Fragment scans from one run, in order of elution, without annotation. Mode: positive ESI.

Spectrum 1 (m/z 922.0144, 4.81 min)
         m/e      rel_int
    363.0298           16
    433.9195           17
    643.4160           16
    789.9783           50
    922.0128          999

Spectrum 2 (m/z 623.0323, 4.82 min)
         m/e      rel_int
    393.9703          238
    413.9735          141
    415.9715          129
    455.9857          211
    475.9923          237
    477.9902          372
    540.0070          999
    541.0060          134
    558.0159          359
    623.0289          819

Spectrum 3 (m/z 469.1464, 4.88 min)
         m/e      rel_int
    144.0939           34
    157.9998           35
    233.0806          105
    235.0988           34
    261.1144           67
    304.0841           35
    307.2298           38
    363.6530           43
    381.0982           52
    469.1460          999

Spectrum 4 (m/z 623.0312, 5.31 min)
         m/e      rel_int
    331.9550          121
    393.9681          250
    413.9794          180
    415.9697          152
    455.9887          184
    475.9908          220
    477.9901          429
    540.0069          999
    558.0189          318
    623.0313          820

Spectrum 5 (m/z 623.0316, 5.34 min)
         m/e      rel_int
    331.9503          126
    393.9693          283
    413.9750          149
    415.9721          154
    455.9883          208
    475.9963          255
    477.9910          410
    540.0065          999
    558.0192          302
    623.0320          897

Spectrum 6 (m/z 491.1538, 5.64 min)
         m/e      rel_int
    105.0330          747
    149.0588          999
    150.0622          155
    215.0258          128
    285.0628          166
    334.0984          370
    371.0772          245
    389.0922          148
    475.1021          422
    476.1140           96

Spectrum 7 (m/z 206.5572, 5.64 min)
         m/e      rel_int
    105.0038          175
    105.0310          999
    105.0623          138
    106.0333          284
    118.9846           98
    134.9861          100
    160.9882          105
    178.9888          136
    197.0116          628
    200.9877          101

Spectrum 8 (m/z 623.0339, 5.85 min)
         m/e      rel_int
    393.9691          228
    413.9797          144
    415.9678          150
    455.9856          204
    475.9946          242
    477.9889          417
    540.0062          999
    541.0078          113
    558.0174          355
    623.0315          854

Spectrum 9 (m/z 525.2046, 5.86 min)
         m/e      rel_int
    149.0533           84
    157.0837          450
    261.1121          702
    262.1096          122
    305.1020          433
    306.0893           85
    403.1691          229
    409.1163          305
    410.1242          126
    525.2064          999

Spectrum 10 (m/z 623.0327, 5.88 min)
         m/e      rel_int
    393.9676          278
    413.9761          177
    415.9743          170
    455.9904          224
    475.9903          248
    477.9900          368
    540.0056          999
    541.0104          162
    558.0181          344
    623.0304          978

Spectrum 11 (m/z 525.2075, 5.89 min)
         m/e      rel_int
    157.0806          243
    189.0094           79
    261.1047          364
    301.1100           83
    305.1017          567
    306.1003          106
    403.1754          186
    409.0763           76
    409.1229          299
    525.2072          999

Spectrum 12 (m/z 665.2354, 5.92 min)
         m/e      rel_int
    337.1020          945
    337.2363           46
    338.1124          187
    349.2309           43
    351.0346           57
    351.1188          999
    352.1172          200
    353.1307           47
    621.9200           46
    622.0215           96

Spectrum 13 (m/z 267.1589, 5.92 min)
         m/e      rel_int
     98.9837          999
    104.1048           76
    105.0718          100
    107.0806          237
    108.0888          107
    124.9997           98
    161.1296           64
    184.0697           99
    190.9654           62
    267.1586           62

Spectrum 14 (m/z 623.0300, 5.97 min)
         m/e      rel_int
    337.1021          999
    338.1087          203
    393.9699          162
    413.9766           94
    455.9839          135
    475.9929          159
    477.9902          247
    540.0051          631
    558.0180          201
    623.0302          565

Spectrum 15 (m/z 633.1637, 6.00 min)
         m/e      rel_int
    163.0734          377
    305.2155          137
    307.0909          999
    307.1884          176
    307.2258          186
    308.1013          250
    309.1973          274
    327.0721          209
    349.0606          559
    350.0630          167

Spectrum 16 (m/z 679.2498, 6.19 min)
         m/e      rel_int
    335.2236           47
    337.1032          545
    338.1034          112
    365.0533           46
    365.1332          999
    366.1376          256

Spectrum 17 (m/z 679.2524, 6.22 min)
         m/e      rel_int
    335.2195           46
    337.1010          422
    338.1084           67
    365.1351          999
    366.1374          165

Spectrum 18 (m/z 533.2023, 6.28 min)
         m/e      rel_int
    105.0327          601
    163.0752          947
    164.0781          137
    301.1074          214
    362.1263          417
    381.1007          129
    399.1097          509
    503.1362          999
    504.1403          327
    521.1490          356

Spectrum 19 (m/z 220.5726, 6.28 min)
         m/e      rel_int
    105.0323          999
    106.0340          107
    160.9839           68
    179.0007           78
    182.9764           65
    197.0128          214
    200.9779           72
    212.9838          172
    215.0224          819
    216.0161           62

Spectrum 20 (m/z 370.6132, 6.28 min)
         m/e      rel_int
    105.0327          999
    106.0365          113
    163.0760          655
    164.0781          103
    253.0107           42
    311.0524           59
    368.1415           47

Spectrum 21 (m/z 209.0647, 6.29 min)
         m/e      rel_int
    105.0339          999
    105.0630           87
    133.0989           94
    149.0620          127
    160.9950          138
    163.0838          138
    164.1177           97
    179.0014          231
    197.0113          591
    202.0198          181

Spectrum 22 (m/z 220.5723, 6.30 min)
         m/e      rel_int
    105.0326          583
    106.0175           63
    106.0368          154
    160.9911           56
    197.0068          195
    200.9838          140
    202.0146           70
    212.9868          131
    215.0225          999
    216.0276          107

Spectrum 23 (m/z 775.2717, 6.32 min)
         m/e      rel_int
    184.0740          190
    243.1034           73
    365.0490           81
    365.1337          999
    366.0863           74
    366.1500          201
    367.1452           73
    431.0972           56
    431.2337           69
    433.2345           60

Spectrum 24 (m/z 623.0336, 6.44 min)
         m/e      rel_int
    331.9467          137
    393.9683          252
    413.9733          152
    455.9862          276
    475.9951          263
    477.9900          414
    540.0056          951
    541.0099          150
    558.0162          348
    623.0312          999

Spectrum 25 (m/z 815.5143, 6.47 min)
         m/e      rel_int
    184.0729           25
    365.1360            6
    472.1325            6
    815.5146          999

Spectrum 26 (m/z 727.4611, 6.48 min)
         m/e      rel_int
    184.0742           11
    365.1371            6
    641.3420            7
    727.4612          999

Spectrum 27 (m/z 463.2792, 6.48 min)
         m/e      rel_int
    103.0486          510
    133.0874          649
    158.9593          433
    188.0639          999
    291.2329          433
    337.1498          757
    362.1869          458
    445.3049          541
    461.2474          701
    461.3202          505

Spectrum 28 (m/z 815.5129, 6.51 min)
         m/e      rel_int
    158.9648           11
    177.0916           14
    184.0715           66
    226.8589           13
    283.0060           12
    365.1045           15
    365.1327           12
    379.1664           11
    683.4501           12
    815.5123          999

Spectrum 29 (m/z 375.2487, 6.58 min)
         m/e      rel_int
     95.0896           57
    119.0869           73
    137.0914           71
    235.0609           49
    249.1083           64
    255.2081           57
    284.2425           50
    373.2213           91
    375.2481          999

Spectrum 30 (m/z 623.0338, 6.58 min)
         m/e      rel_int
    393.9691          228
    413.9738          227
    415.9730          134
    455.9861          262
    475.9909          234
    477.9881          435
    540.0060          999
    541.0071          131
    558.0173          337
    623.0333          978

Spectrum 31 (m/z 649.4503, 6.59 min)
         m/e      rel_int
    184.0705           42
    203.0277           22
    203.0555           17
    337.1028           87
    365.1358           75
    366.1153           17
    375.2575           20
    647.2975           22
    647.4000          107
    649.4468          999

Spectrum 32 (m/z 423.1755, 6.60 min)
         m/e      rel_int
    184.0731           33
    243.0988           35
    301.0682           48
    301.1385          558
    302.1448           76
    328.3025           36
    365.1283           39
    420.2632          106
    421.2860           92
    423.1782          999

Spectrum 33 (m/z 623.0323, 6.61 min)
         m/e      rel_int
    331.9518          155
    393.9704          181
    413.9744          127
    415.9751          146
    455.9905          188
    475.9901          191
    477.9898          381
    540.0069          999
    558.0120          322
    623.0335          948

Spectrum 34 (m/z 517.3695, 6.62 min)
         m/e      rel_int
    171.0557           23
    229.1385           21
    233.0906           23
    301.1409           30
    385.3329           23
    400.0699           25
    517.3713          999

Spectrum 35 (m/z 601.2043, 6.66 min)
         m/e      rel_int
    233.0789          626
    234.0768           85
    301.1447           51
    341.3032           53
    381.0918          312
    382.0836           93
    479.1659          290
    480.1382           66
    480.1688          107
    601.2081          999

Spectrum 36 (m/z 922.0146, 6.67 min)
         m/e      rel_int
    167.0720           55
    301.1463           75
    313.1765           69
    399.2292           39
    419.2675           38
    565.9684           43
    618.1840           37
    918.5930           84
    919.5359           40
    922.0253          999

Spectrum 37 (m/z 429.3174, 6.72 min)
         m/e      rel_int
    158.9679          109
    175.1100           58
    183.1306           50
    184.0859           55
    195.1287           54
    371.1910           55
    375.2109           51
    411.3614           71
    427.3716           71
    429.3194          999

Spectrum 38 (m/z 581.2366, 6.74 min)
         m/e      rel_int
    239.0922           90
    243.1020           70
    261.0978           77
    309.2104           55
    361.1233          665
    362.1246          104
    365.1251           68
    459.2028          226
    460.1954          120
    581.2305          999

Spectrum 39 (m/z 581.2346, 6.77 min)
         m/e      rel_int
    239.0916          136
    261.1107           82
    337.1680           57
    361.1237          769
    362.1288          172
    365.1352           68
    459.1980          375
    460.1578           74
    460.2024          126
    581.2357          999

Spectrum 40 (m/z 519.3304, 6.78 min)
         m/e      rel_int
    133.0883          130
    177.1126          160
    184.0715          129
    218.0788           91
    301.1370          121
    499.3469           97
    517.2784           97
    517.3155          105
    517.3630          194
    519.3284          999

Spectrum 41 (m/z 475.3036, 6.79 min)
         m/e      rel_int
    105.0362          101
    135.0898           65
    163.0723          143
    177.1084           96
    209.0975           68
    221.1403          104
    337.1094           58
    337.1747           65
    473.3321           82
    475.3048          999

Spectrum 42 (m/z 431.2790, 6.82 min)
         m/e      rel_int
    133.0851          114
    134.0912           85
    177.1113          147
    184.0790          119
    187.1497           89
    293.1397          104
    365.1397          235
    429.2845           99
    429.3191          158
    431.2732          999

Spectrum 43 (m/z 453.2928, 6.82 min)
         m/e      rel_int
    133.0888          286
    141.0663          238
    166.0791          283
    177.1170          211
    221.1420          203
    333.1877          259
    350.1330          211
    377.1478          235
    451.3081          561
    453.2861          999

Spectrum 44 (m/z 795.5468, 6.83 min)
         m/e      rel_int
    133.0860            7
    134.0884            6
    184.0713           10
    795.5443          999

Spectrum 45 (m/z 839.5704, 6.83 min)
         m/e      rel_int
    177.1132           16
    184.0757           55
    185.0741           12
    216.9175           11
    255.2373           29
    433.2521           11
    707.4800           10
    799.5267           10
    837.5749           13
    839.5742          999

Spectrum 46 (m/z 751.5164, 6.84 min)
         m/e      rel_int
    184.0720           13
    751.5172          999

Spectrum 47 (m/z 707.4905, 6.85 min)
         m/e      rel_int
    184.0731           68
    365.1341           35
    366.1379           10
    707.4910          999

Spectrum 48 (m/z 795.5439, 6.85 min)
         m/e      rel_int
    107.0804            9
    133.0857           10
    184.0749           38
    216.9244            9
    313.1878           10
    365.1313            9
    366.1431           11
    663.4224            9
    667.3923           13
    795.5449          999

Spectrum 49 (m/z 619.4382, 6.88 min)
         m/e      rel_int
    331.9502           17
    393.9673           22
    413.9758           14
    415.9684           16
    455.9848           25
    475.9948           23
    477.9868           48
    540.0056          107
    558.0168           34
    619.4375          999

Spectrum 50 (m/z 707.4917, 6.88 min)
         m/e      rel_int
    184.0722          394
    185.0778           35
    365.1364          141
    366.1318           30
    707.4907          999

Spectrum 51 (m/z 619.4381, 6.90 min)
         m/e      rel_int
    351.9623           28
    393.9725           44
    413.9753           38
    415.9691           29
    455.9848           44
    475.9954           50
    477.9844          116
    540.0064          276
    558.0161           99
    619.4385          999

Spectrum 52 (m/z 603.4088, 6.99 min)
         m/e      rel_int
    163.0789           65
    184.0748           45
    196.8574           44
    204.1871           42
    319.2104           40
    365.1122           39
    365.1431           50
    375.1919           41
    601.4116          144
    603.4075          999

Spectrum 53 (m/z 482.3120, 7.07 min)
         m/e      rel_int
    133.0860          163
    158.9630           97
    163.1492          105
    177.1109          139
    179.1092           88
    359.1715          125
    365.1365          122
    415.2001          247
    479.3309          126
    482.3119          999

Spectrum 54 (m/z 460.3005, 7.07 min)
         m/e      rel_int
    133.0870          144
    139.0780           99
    177.1126          224
    184.0729          224
    239.1502          152
    256.8922           82
    345.2102          116
    383.1952           85
    457.2784           84
    460.3019          999

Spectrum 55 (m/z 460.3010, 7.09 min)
         m/e      rel_int
    105.0731           95
    133.0746           67
    161.1002           82
    177.1158           70
    226.9945           66
    241.0664           69
    259.1224           88
    393.1782           69
    393.3214           67
    460.3012          999

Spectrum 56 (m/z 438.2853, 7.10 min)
         m/e      rel_int
    133.0861          190
    167.0648           98
    184.0739          149
    199.0809          112
    241.0561           98
    350.1523           96
    355.3276           86
    405.2652          149
    436.3011          139
    438.2844          999

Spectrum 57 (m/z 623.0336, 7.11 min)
         m/e      rel_int
    163.0742          130
    331.9550          135
    393.9719          187
    413.9820          145
    455.9851          130
    475.9871          197
    477.9901          343
    540.0034          999
    558.0170          350
    623.0339          812

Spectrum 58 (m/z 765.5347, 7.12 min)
         m/e      rel_int
    184.0736           48
    765.5337          999

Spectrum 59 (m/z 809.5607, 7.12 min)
         m/e      rel_int
    184.0701           49
    301.1379            5
    605.5510           12
    614.4169            5
    628.5381            5
    662.4332            5
    677.4727            7
    807.4039            6
    809.5596          999

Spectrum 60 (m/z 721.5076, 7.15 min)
         m/e      rel_int
    184.0744           30
    721.5076          999

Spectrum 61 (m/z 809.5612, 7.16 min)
         m/e      rel_int
    121.0797           50
    184.0709          514
    185.0697           59
    353.2615          272
    365.1366           54
    369.2299           69
    399.2034           54
    411.3192           53
    421.2589           50
    809.5615          999

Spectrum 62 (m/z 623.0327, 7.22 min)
         m/e      rel_int
    331.9550          188
    393.9688          227
    413.9767          183
    415.9716          213
    455.9899          278
    475.9944          247
    477.9884          407
    540.0064          992
    558.0183          409
    623.0308          999

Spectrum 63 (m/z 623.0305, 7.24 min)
         m/e      rel_int
    331.9555          153
    393.9734          251
    413.9731          184
    415.9691          149
    455.9883          245
    475.9919          310
    477.9877          365
    540.0059          999
    558.0226          337
    623.0316          912

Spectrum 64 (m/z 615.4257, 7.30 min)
         m/e      rel_int
    153.0910           75
    185.0409           71
    333.2383          105
    334.2482           74
    335.1680           95
    335.2359           86
    337.0986          137
    612.3940           67
    613.3344           95
    615.4197          999

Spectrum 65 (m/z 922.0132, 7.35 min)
         m/e      rel_int
    173.0794           63
    182.8869           42
    184.0711          152
    226.9508           55
    301.1361           56
    341.3153           48
    356.9299           69
    421.2685           42
    456.2738           44
    922.0133          999

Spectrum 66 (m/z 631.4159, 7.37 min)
         m/e      rel_int
    149.1343           56
    189.0069           56
    261.0947           71
    409.1157           83
    553.1234           52
    629.2028           94
    629.2363          113
    629.3601           50
    629.4037           90
    631.4177          999

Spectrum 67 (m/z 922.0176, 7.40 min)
         m/e      rel_int
    117.0478           44
    133.0934           47
    301.1436           81
    343.8388           43
    447.2870           55
    523.3227           51
    568.4266           46
    652.2610           45
    789.9724           53
    922.0137          999

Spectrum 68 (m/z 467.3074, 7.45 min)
         m/e      rel_int
    123.1196          471
    153.0555          574
    209.1158          456
    365.2472          594
    401.2454          420
    435.2967          461
    435.3496          661
    464.2969          676
    465.3004          999
    465.3642          430

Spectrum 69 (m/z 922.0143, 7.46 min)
         m/e      rel_int
    184.0648           51
    184.0785           61
    265.1502           49
    298.2123           49
    301.1418           79
    363.0954           58
    385.2695           54
    789.9540           59
    922.0144          999

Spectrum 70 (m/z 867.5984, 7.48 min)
         m/e      rel_int
    134.9876           40
    149.0586           42
    184.0722          140
    216.9221           66
    278.9012           62
    365.1386           87
    368.2019           40
    419.2989           42
    479.3000           47
    867.6039          999

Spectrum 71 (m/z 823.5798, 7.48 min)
         m/e      rel_int
    184.0690           84
    185.0700           35
    203.1107           21
    226.9454           20
    337.1155           17
    363.2915           16
    365.0817           18
    365.1331           72
    616.3830           15
    823.5741          999

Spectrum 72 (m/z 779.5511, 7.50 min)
         m/e      rel_int
    146.9825           16
    177.1049           12
    184.0739           47
    185.0723           14
    365.1327           13
    437.1760           20
    575.3098           12
    719.3870           11
    777.4404           15
    779.5515          999

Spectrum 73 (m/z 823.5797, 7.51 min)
         m/e      rel_int
    119.0897           65
    158.9690           63
    184.0730          394
    197.0989           53
    200.9505           72
    216.9161           71
    365.1277          115
    366.1262           77
    821.4791           69
    823.5699          999

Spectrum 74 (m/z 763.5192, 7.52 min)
         m/e      rel_int
    125.0011           48
    184.0728          999
    185.0711           42
    186.0789           42
    216.9249           40
    226.9457           43
    247.1287           42
    337.1092           40
    763.5265          170

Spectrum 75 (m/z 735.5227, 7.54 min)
         m/e      rel_int
    184.0718          637
    185.0780           83
    301.2116           81
    321.1386           32
    365.0799           41
    365.1160           34
    391.2934           33
    392.2952           32
    733.4305           35
    735.5229          999

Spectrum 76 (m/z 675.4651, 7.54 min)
         m/e      rel_int
    115.0740           53
    146.9487           55
    184.0728          456
    185.0776           55
    216.9205           55
    225.1127           53
    365.1310          183
    673.3790           57
    673.4587           63
    675.4654          999

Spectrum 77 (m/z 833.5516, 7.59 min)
         m/e      rel_int
    184.0752          999
    185.0830          119
    206.9056           70
    226.9564           88
    309.2887           68
    359.0085           64
    365.1406           96
    383.3027           63
    573.3476           65
    649.5290           62

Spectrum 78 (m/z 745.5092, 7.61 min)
         m/e      rel_int
    139.0614           12
    184.0706           60
    194.0616           13
    200.9544           24
    216.9232           14
    302.2282           12
    365.1382           33
    615.3982           18
    743.5225           15
    745.5079          999

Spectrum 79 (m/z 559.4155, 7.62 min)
         m/e      rel_int
    158.9659           63
    216.9203           42
    226.9400           54
    263.1607           46
    285.1583           46
    288.9196           49
    315.1883           40
    519.2860           49
    523.2999           40
    559.4107          999

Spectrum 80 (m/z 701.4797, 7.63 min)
         m/e      rel_int
    132.9893           11
    184.0719           97
    185.0754           11
    226.9498           53
    339.2854           12
    365.0944           11
    419.2303           20
    518.3912           15
    699.4244           20
    701.4828          999

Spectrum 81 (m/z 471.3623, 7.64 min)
         m/e      rel_int
    102.0442           43
    119.0786           43
    121.0968           52
    171.1070           42
    267.1999           35
    431.2990           40
    471.3647          999

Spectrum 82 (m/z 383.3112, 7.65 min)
         m/e      rel_int
    109.0645           42
    121.1035           42
    137.1217           37
    145.1038           44
    177.1561           54
    181.0387           35
    249.2343           37
    367.1078           38
    383.3102          999

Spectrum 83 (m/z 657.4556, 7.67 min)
         m/e      rel_int
    117.0599           57
    184.0680           74
    209.0664           62
    327.2348           74
    344.1768           68
    375.2083           74
    401.2973           68
    654.4827           64
    655.4393           61
    657.4504          999

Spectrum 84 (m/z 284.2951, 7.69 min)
         m/e      rel_int
    102.0919          999
    116.0989          306
    116.9807          224
    135.1328          284
    149.0074          326
    159.0854          217
    173.1696          246
    190.1144          220
    200.0813          217

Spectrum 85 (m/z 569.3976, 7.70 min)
         m/e      rel_int
    137.1313           44
    179.0958           41
    191.0575           40
    225.1557           37
    287.1263           40
    356.2365           35
    465.3186           36
    508.3462           38
    567.3499          133
    569.3983          999

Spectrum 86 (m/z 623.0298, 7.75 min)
         m/e      rel_int
    331.9571          174
    393.9657          189
    413.9768          138
    415.9756          182
    455.9832          240
    475.9915          236
    477.9951          424
    540.0078          999
    558.0176          342
    623.0346          968

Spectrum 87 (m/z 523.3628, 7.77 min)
         m/e      rel_int
    149.0602           53
    183.0639           42
    184.0736           93
    267.1155           57
    307.2180           45
    457.3259           45
    520.3949           67
    521.3027           77
    521.3686          127
    523.3597          999

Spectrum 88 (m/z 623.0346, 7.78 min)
         m/e      rel_int
    393.9703          205
    413.9706           89
    415.9688          132
    455.9848          219
    475.9968          197
    477.9902          307
    540.0109          739
    541.0081           99
    558.0143          345
    623.0336          999

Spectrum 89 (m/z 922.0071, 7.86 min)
         m/e      rel_int
    184.0713          999
    200.9518          602
    226.9526          443
    245.2164          305
    254.9506          305
    271.1592          298
    315.9666          269
    339.1562          305
    505.3330          276
    537.1325          273

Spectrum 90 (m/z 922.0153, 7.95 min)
         m/e      rel_int
    151.1365           60
    185.1385           47
    200.9584           57
    226.9493           58
    261.1779           49
    311.2824           60
    401.3036           63
    596.4259           48
    790.9807           55
    922.0137          999

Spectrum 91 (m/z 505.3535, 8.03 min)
         m/e      rel_int
    112.0503           45
    125.0042           52
    184.0728           45
    247.1985           53
    251.1303           70
    343.2610           43
    387.2359           71
    387.2879           43
    503.3611          143
    505.3462          999

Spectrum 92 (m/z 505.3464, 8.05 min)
         m/e      rel_int
    161.1364           14
    195.0848           17
    249.1017           24
    250.0992           13
    308.2061           15
    466.2937           13
    489.3460           13
    503.2927           21
    503.3588           50
    505.3470          999

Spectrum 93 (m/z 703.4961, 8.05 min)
         m/e      rel_int
    184.0730          229
    223.0409           57
    299.1193           65
    329.2397          181
    357.2090           68
    361.1575           59
    365.1292           53
    701.4292          128
    701.4797          107
    703.4923          999

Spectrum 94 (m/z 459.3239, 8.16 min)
         m/e      rel_int
    107.0831           64
    137.1286           51
    241.0568           62
    246.2318           55
    439.3505           49
    456.4433           58
    457.3241          113
    459.3206          999

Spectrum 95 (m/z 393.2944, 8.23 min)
         m/e      rel_int
    121.1074           51
    148.9842           52
    149.0232          693
    150.0319           95
    167.0344           61
    177.1401           50
    184.0692           52
    281.1733          138
    391.3036           80
    393.2923          999

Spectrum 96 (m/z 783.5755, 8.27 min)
         m/e      rel_int
    146.9800          107
    184.0710          999
    200.9504           62
    391.3142          146
    392.3366           66
    393.2892          289
    394.2927           95
    413.2628          349
    414.2663           77
    599.5010           59

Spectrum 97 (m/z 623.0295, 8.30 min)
         m/e      rel_int
    331.9501          160
    393.9625          201
    413.9765          159
    415.9695          138
    455.9787          187
    475.9958          267
    477.9861          417
    540.0025          999
    558.0139          386
    623.0314          886

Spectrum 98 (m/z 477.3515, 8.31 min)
         m/e      rel_int
    107.0822           41
    134.9981           45
    139.0410           66
    171.0955           39
    435.3159           43
    475.3020           75
    475.3339           57
    475.3730           64
    477.3521          999

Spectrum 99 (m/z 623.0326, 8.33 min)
         m/e      rel_int
    331.9550          149
    393.9618          185
    415.9697          160
    455.9817          260
    475.9954          291
    477.9853          465
    540.0049          999
    540.9958          133
    558.0179          402
    623.0312          990

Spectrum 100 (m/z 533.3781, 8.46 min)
         m/e      rel_int
    200.9549           37
    210.9001           22
    249.1062           26
    249.1500           23
    267.1539           31
    318.0944           26
    351.2521           22
    401.2998           25
    531.3976          185
    533.3813          999

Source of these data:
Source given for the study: animalia
MS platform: maXis
Preparation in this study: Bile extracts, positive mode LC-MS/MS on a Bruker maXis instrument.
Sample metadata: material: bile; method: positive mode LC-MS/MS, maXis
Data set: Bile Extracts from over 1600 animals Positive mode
